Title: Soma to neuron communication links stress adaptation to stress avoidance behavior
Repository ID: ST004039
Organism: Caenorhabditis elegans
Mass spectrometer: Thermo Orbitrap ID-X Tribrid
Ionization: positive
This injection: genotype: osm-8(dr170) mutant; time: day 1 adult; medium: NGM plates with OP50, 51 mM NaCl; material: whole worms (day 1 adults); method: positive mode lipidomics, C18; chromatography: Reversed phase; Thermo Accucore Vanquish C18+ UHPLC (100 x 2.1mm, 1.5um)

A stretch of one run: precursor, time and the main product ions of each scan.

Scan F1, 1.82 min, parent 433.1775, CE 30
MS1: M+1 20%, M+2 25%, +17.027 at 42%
119.0853; 1000

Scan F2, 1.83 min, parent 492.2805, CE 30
59.0603; 1000 / 202.1071; 811 / 119.0854; 527 / 363.1750; 527 / 123.1173; 526 / 88.1121; 445 / 97.0648; 432 / 60.0809; 348 / 216.1236; 334 / 285.1791; 319 / 429.0103; 275

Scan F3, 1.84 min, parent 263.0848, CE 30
104.9924; 1000 / 59.8978; 403 / 141.1297; 343 / 182.0713; 335 / 99.0954; 323

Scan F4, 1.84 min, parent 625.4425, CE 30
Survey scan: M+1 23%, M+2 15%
625.4446; 1000 / 184.0735; 713 / 298.2014; 532

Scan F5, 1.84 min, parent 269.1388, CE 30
151.1486; 1000 / 109.1013; 972 / 269.1356; 701 / 83.0855; 500 / 69.0700; 481 / 123.1161; 463 / 104.9923; 457 / 107.9175; 426

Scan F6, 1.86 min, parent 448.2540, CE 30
88.1121; 1000 / 64.0405; 261 / 73.0073; 260 / 69.0683; 233

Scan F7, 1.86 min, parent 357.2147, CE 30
88.1118; 1000 / 123.1172; 770 / 216.1239; 729 / 102.1279; 667 / 123.0807; 621 / 141.9060; 551

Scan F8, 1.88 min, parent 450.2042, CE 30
88.1121; 1000 / 119.0850; 900 / 123.0808; 461 / 260.1834; 412 / 153.1704; 407 / 59.0603; 372 / 398.0644; 344

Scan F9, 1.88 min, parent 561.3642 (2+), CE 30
561.3629; 1000 / 312.7142; 575 / 216.1228; 563 / 824.5275; 349 / 298.2016; 308 / 202.1079; 306 / 123.1168; 247 / 341.2431; 246 / 140.1433; 199 / 495.3446; 177 / 485.2892; 159 / 454.3042; 152 / 541.3493; 152 / 284.1870; 143

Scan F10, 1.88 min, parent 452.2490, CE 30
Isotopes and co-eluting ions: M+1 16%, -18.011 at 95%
133.0864; 1000 / 88.1121; 900 / 104.2129; 730 / 64.9770; 685 / 72.8111; 683 / 195.5321; 651

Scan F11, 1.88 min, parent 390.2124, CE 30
88.1120; 1000 / 99.0437; 565 / 169.0865; 531 / 104.9323; 468 / 149.0239; 408 / 232.9323; 382

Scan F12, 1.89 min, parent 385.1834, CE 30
109.1007; 1000 / 109.0645; 985 / 197.0785; 952 / 97.0648; 851 / 244.1715; 796 / 179.1031; 655

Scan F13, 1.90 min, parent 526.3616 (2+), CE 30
526.3619; 1000 / 375.7668; 323 / 476.3212; 233 / 133.0860; 192 / 325.7199; 178 / 123.1164; 135 / 184.1690; 123 / 585.3723; 123 / 334.7278; 117 / 327.2029; 115 / 868.5524; 108 / 335.0909; 102 / 476.8176; 96 / 217.9042; 87

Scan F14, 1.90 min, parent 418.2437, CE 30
88.1121; 1000 / 114.1053; 441 / 63.9730; 429 / 107.8804; 409 / 73.0155; 399 / 91.0889; 370

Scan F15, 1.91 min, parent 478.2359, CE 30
99.0441; 1000 / 119.0852; 865 / 97.0641; 823 / 236.0100; 719 / 88.0924; 705 / 206.0147; 675 / 184.9120; 669 / 134.0110; 638

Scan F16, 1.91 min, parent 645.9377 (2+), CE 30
645.9383; 1000 / 476.3161; 229 / 341.2436; 189 / 184.0741; 153 / 495.3432; 130 / 184.1699; 123 / 375.7677; 120 / 140.1434; 117 / 202.1081; 100 / 868.5573; 100 / 476.8182; 85 / 869.5534; 83 / 595.9007; 78 / 166.1589; 72

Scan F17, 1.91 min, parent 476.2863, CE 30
335.2575; 1000 / 97.0642; 299 / 88.1126; 270 / 343.7502; 220 / 201.1369; 219 / 123.1173; 205 / 173.1336; 202 / 466.2062; 200 / 197.2029; 182 / 169.9110; 171

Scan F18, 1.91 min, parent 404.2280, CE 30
88.1120; 1000 / 113.0596; 868 / 97.0645; 702 / 141.0902; 618

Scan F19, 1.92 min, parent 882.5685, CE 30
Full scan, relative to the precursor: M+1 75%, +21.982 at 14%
184.0733; 1000 / 882.5681; 803 / 184.1700; 288 / 216.1235; 288 / 298.2014; 216 / 499.3011; 172 / 285.1818; 151 / 467.3462; 121 / 123.1167; 104 / 166.1594; 90 / 302.1996; 87 / 273.1082; 70 / 172.0663; 64

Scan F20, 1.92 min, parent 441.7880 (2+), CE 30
441.7886; 1000 / 123.1169; 689 / 334.7293; 662 / 335.2301; 383 / 289.7554; 345 / 216.1246; 338 / 119.0856; 307 / 526.4064; 297 / 628.7969; 296 / 337.1565; 293 / 188.2332; 270

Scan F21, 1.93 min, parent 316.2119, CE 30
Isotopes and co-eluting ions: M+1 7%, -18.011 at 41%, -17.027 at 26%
316.2135; 1000 / 102.0913; 839 / 216.1230; 460 / 111.0439; 432 / 123.1171; 379 / 54.0447; 325 / 180.8502; 313

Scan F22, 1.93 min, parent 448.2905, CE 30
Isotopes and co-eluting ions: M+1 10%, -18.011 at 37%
88.1121; 1000 / 169.0862; 407 / 101.0595; 332 / 288.1422; 294 / 133.0802; 250

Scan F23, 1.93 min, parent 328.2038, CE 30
230.0945; 1000 / 174.0313; 226 / 88.1121; 139 / 174.1356; 78 / 101.9543; 76 / 167.8956; 69

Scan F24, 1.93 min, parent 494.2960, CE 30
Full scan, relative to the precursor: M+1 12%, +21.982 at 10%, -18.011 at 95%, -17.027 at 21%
184.0733; 1000 / 99.0444; 200 / 157.0866; 168 / 102.0916; 161 / 320.0399; 152 / 245.2309; 152 / 332.2098; 142

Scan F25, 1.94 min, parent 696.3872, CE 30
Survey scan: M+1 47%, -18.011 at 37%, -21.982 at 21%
184.0733; 1000 / 405.1512; 61 / 450.3576; 52 / 235.7672; 47

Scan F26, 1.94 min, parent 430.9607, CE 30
312.7148; 1000 / 88.1118; 674 / 59.0606; 571 / 123.1177; 524 / 313.2148; 364 / 144.1707; 363

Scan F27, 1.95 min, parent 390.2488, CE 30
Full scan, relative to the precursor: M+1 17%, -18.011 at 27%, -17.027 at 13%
88.1121; 1000 / 149.0238; 904 / 106.9019; 728 / 169.0858; 724 / 101.9385; 698 / 59.0603; 691 / 187.0495; 679

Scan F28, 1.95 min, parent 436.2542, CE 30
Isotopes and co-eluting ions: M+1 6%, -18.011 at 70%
99.0436; 1000 / 97.0654; 896 / 151.0772; 628 / 118.1221; 577

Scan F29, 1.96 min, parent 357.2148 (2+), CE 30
216.1230; 1000 / 250.1544; 713 / 123.1163; 443 / 202.1071; 347 / 416.2285; 288 / 143.0946; 264 / 159.0661; 233 / 357.2132; 201 / 88.1123; 170 / 184.1349; 137 / 250.6564; 128 / 115.0390; 117 / 123.1069; 96 / 143.5961; 95

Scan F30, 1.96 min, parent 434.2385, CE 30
119.0858; 1000 / 220.1699; 871 / 97.0647; 646 / 74.0965; 543 / 123.0816; 486 / 123.1171; 483 / 59.0601; 478 / 103.8956; 431 / 178.8556; 419 / 183.8273; 417 / 266.2068; 407

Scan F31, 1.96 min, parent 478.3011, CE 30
99.0442; 1000 / 59.0602; 742 / 123.0808; 673 / 345.9022; 656 / 97.0647; 652 / 54.9297; 588 / 74.9344; 582 / 53.0764; 553 / 239.9203; 539 / 146.0546; 529 / 172.1806; 519

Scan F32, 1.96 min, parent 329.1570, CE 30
329.1574; 1000 / 304.5714; 827 / 57.8785; 817 / 57.5228; 806 / 54.5937; 781 / 87.2391; 751 / 264.7001; 739 / 144.4324; 721 / 57.5802; 710 / 224.8790; 680 / 55.4128; 663

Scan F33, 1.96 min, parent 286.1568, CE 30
268.2625; 1000 / 230.0946; 858 / 174.0317; 685 / 238.2528; 222 / 86.0794; 178 / 169.1593; 157

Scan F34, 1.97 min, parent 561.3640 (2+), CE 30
561.3656; 1000 / 312.7140; 479 / 216.1233; 431 / 123.1165; 317 / 202.1075; 296 / 298.2014; 262 / 313.2180; 225 / 454.3048; 216 / 824.5336; 194 / 341.2458; 191 / 140.1436; 179 / 495.3468; 170 / 541.3493; 153 / 353.7537; 152

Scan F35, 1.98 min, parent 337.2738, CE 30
319.2612; 1000 / 109.1010; 910 / 337.2764; 905 / 123.1174; 701 / 95.0852; 644 / 267.1438; 577 / 166.8868; 571 / 196.1547; 569 / 187.8691; 562

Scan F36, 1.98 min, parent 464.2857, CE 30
323.2590; 1000 / 356.7417; 248 / 364.9207; 182 / 108.7889; 175 / 419.6307; 168

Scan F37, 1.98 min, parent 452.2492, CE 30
88.1120; 1000 / 75.9592; 689 / 99.0445; 678 / 377.4070; 553

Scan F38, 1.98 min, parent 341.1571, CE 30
341.1572; 1000 / 123.0803; 640 / 76.9412; 565 / 87.4727; 490 / 92.8324; 483 / 67.8070; 446 / 150.2234; 435

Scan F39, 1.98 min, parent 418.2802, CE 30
88.1119; 1000 / 99.0438; 550 / 60.0807; 462 / 244.1039; 450 / 238.7804; 446 / 346.9043; 437 / 143.8263; 412

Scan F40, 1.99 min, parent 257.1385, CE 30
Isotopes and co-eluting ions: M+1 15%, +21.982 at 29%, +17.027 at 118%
153.1224; 1000

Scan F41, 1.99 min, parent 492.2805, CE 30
123.1164; 1000 / 363.1724; 747 / 216.1243; 574 / 285.1802; 562 / 391.7473; 522 / 123.0434; 459 / 113.0608; 418 / 300.2878; 397

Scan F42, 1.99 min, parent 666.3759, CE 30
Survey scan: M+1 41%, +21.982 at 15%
184.0732; 1000

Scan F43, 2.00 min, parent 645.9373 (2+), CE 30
645.9377; 1000 / 476.3150; 267 / 184.0726; 208 / 341.2436; 161 / 868.5580; 155 / 184.1704; 146 / 595.8958; 136 / 140.1437; 133 / 495.3452; 131 / 476.8191; 130 / 517.3578; 129 / 202.1078; 107 / 334.7303; 102 / 166.1590; 84

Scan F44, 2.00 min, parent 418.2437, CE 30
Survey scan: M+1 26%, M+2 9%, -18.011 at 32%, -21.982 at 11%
88.1122; 1000 / 97.0649; 652 / 51.0289; 545 / 331.8008; 519 / 105.9941; 447 / 123.0420; 443

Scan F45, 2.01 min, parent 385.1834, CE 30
109.0651; 1000 / 109.1017; 799 / 123.0418; 787 / 100.9400; 732

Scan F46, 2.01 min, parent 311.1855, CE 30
109.1013; 1000 / 123.0798; 863 / 220.0671; 617 / 252.1729; 596 / 255.2154; 574

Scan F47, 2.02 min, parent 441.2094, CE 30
89.0598; 1000 / 88.1124; 669 / 133.0856; 584 / 71.0856; 569 / 99.9853; 503 / 123.0420; 503 / 56.0057; 482 / 151.8737; 455 / 123.1177; 454 / 279.1978; 433

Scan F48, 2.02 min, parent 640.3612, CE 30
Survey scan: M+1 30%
184.0733; 1000

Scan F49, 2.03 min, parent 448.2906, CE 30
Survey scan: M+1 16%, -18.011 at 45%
88.1121; 1000 / 97.0644; 495 / 123.0805; 460 / 68.0932; 426 / 68.0986; 360

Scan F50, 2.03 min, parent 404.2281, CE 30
113.0596; 1000 / 88.1121; 946 / 97.0644; 621 / 104.0730; 490 / 51.0078; 461

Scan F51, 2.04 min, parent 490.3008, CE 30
88.1121; 1000 / 431.2197; 860 / 104.1066; 773 / 162.6413; 709 / 96.2220; 544

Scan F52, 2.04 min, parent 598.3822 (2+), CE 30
598.3828; 1000 / 246.1336; 294 / 334.7263; 286 / 163.9286; 267 / 492.4126; 252 / 476.3242; 245 / 902.7803; 241 / 333.9011; 216 / 864.3488; 214 / 165.5286; 194

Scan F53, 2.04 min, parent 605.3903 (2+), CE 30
605.3986; 1000 / 184.0731; 995 / 216.1240; 774 / 172.9632; 255 / 1096.4595; 230 / 198.0419; 207

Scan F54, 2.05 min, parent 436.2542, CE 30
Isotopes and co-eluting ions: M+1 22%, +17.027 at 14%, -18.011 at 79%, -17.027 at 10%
72.9016; 1000 / 126.7365; 970 / 136.8404; 958 / 87.2735; 943 / 60.5674; 899 / 84.4240; 867

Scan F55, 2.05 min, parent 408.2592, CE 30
97.0644; 1000 / 99.0433; 989 / 292.6877; 825 / 86.9998; 801 / 55.0016; 696 / 232.2274; 669

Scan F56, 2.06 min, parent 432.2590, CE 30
119.0854; 1000 / 135.0808; 263 / 88.1119; 160 / 76.0050; 117

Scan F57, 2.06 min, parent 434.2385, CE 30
88.1121; 1000 / 115.8785; 406 / 215.9370; 370 / 93.1089; 346

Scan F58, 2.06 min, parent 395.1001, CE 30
282.9745; 1000 / 105.0337; 700 / 256.9960; 679 / 149.0244; 435 / 238.9840; 397 / 264.9647; 234 / 171.0529; 230 / 135.8730; 225

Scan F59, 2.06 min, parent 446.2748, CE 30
88.1121; 1000 / 51.9378; 756 / 100.8872; 712 / 424.0792; 708 / 79.0298; 646 / 67.0626; 645

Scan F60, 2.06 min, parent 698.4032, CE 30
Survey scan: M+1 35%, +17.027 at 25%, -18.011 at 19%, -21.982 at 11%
184.0732; 1000 / 86.0965; 50

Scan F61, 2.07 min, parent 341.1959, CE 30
253.8779; 1000 / 280.9603; 989 / 202.8648; 942 / 131.8596; 935 / 135.1748; 902 / 184.1087; 869

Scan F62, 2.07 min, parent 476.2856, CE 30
238.3560; 1000 / 335.2637; 893 / 88.1115; 858 / 103.8271; 835 / 138.6377; 742 / 54.2548; 714

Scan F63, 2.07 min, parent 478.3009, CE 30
289.1004; 1000 / 162.8903; 961 / 60.9520; 829 / 101.0358; 786 / 73.0606; 725 / 186.1431; 718 / 134.8708; 716 / 242.0642; 715 / 176.9420; 712 / 234.0752; 709 / 434.8141; 689 / 373.3695; 688 / 59.0364; 687 / 116.0197; 685

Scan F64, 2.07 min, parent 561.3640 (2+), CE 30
561.3642; 1000 / 312.7138; 519 / 216.1232; 396 / 298.2020; 344 / 454.3047; 343 / 824.5325; 329 / 202.1078; 301 / 123.1170; 279 / 313.2175; 252 / 341.2440; 210 / 140.1435; 191 / 454.8056; 183 / 353.7548; 157 / 495.3446; 124

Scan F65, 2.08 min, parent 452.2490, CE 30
311.2560; 1000 / 88.1118; 643 / 385.0004; 458 / 311.7424; 437

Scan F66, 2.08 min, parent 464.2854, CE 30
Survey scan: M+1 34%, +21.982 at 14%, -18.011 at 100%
323.2591; 1000 / 115.0739; 799 / 315.0204; 767 / 438.5178; 699

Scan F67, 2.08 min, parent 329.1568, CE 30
66.0443; 1000 / 87.5166; 957 / 65.0149; 886 / 221.3814; 881 / 50.8429; 853 / 160.5068; 844

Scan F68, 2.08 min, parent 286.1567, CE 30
268.2646; 1000 / 125.0326; 645 / 63.1608; 620 / 79.2010; 618 / 50.5444; 612 / 52.4174; 586 / 126.5287; 586 / 204.4937; 542

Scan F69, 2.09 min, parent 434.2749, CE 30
88.1122; 1000 / 99.0438; 893 / 147.8685; 812 / 59.0604; 773

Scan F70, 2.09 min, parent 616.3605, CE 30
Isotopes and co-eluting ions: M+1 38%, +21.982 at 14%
184.0732; 1000

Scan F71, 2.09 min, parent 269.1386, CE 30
109.1010; 1000 / 137.1328; 788 / 123.1164; 703 / 62.0599; 677 / 95.0853; 624 / 165.0916; 501 / 127.1125; 466 / 121.1015; 441 / 269.1356; 437 / 97.0653; 425 / 135.1172; 420 / 136.0351; 336

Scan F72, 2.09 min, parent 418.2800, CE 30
140.1053; 1000 / 104.0560; 967 / 114.9100; 947 / 76.9920; 946

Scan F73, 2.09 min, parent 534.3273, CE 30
267.2705; 1000 / 97.0652; 843 / 78.0649; 789 / 300.8467; 667 / 86.0217; 576

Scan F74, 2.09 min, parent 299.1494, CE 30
123.1171; 1000 / 297.1781; 839 / 271.0355; 818 / 133.0236; 804 / 135.0802; 702

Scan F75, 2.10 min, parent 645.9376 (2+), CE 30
645.9390; 1000 / 184.0726; 598 / 140.1439; 258 / 341.2444; 240 / 476.3188; 215 / 184.1693; 203 / 202.1071; 194 / 476.8199; 188 / 166.1592; 149 / 600.2720; 148 / 495.8496; 139 / 248.9859; 131 / 868.5569; 122 / 849.1986; 109

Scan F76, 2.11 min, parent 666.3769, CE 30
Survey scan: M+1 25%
184.0732; 1000

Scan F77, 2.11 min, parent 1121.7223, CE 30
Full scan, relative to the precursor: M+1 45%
1121.7214; 1000 / 298.2029; 523 / 166.1596; 335 / 706.5025; 263 / 216.1223; 225 / 678.2044; 185 / 281.3485; 175

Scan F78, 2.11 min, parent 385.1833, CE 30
123.0418; 1000 / 97.0647; 664

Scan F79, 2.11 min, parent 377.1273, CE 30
279.0556; 1000 / 297.0656; 590 / 296.9704; 346 / 253.0758; 312 / 71.0854; 311 / 84.0745; 292 / 175.8592; 278 / 67.0545; 278

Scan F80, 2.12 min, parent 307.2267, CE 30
59.3971; 1000 / 87.8885; 963

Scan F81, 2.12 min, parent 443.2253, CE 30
154.6984; 1000 / 116.8435; 985 / 146.2964; 933 / 63.8763; 922 / 147.9960; 875 / 54.5630; 859 / 97.0645; 825

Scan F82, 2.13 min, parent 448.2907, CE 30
88.1119; 1000 / 62.9255; 428 / 54.0399; 398 / 64.9174; 379 / 383.7238; 375

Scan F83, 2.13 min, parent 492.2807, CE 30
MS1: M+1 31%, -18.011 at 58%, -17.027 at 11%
363.1716; 1000 / 56.5664; 346 / 188.8114; 292

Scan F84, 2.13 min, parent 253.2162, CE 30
253.2137; 1000 / 109.1015; 924 / 195.1015; 890 / 230.1335; 796

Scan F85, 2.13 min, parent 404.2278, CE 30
88.1121; 1000 / 123.0810; 649 / 81.0453; 609 / 166.8848; 592 / 91.0286; 571

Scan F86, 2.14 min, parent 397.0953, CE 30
284.9722; 1000 / 119.0856; 963 / 105.0336; 821 / 258.9919; 638 / 89.0598; 564 / 209.0796; 364

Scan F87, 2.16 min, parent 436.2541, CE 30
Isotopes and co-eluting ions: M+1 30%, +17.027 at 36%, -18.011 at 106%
88.0537; 1000 / 84.8079; 986

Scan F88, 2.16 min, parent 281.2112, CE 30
151.0281; 1000 / 150.0266; 945 / 149.0232; 692 / 104.9924; 97 / 57.0698; 92 / 181.1586; 52 / 123.1163; 46 / 83.0492; 45

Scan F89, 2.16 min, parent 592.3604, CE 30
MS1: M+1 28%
184.0733; 1000

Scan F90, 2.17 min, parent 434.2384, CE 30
97.0647; 1000 / 88.1121; 974 / 99.0434; 801 / 398.8728; 764 / 256.8333; 749 / 90.0837; 658

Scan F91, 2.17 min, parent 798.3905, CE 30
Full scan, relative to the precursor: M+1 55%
225.1118; 1000 / 184.0733; 568 / 467.2281; 259 / 429.7003; 97 / 377.2824; 96
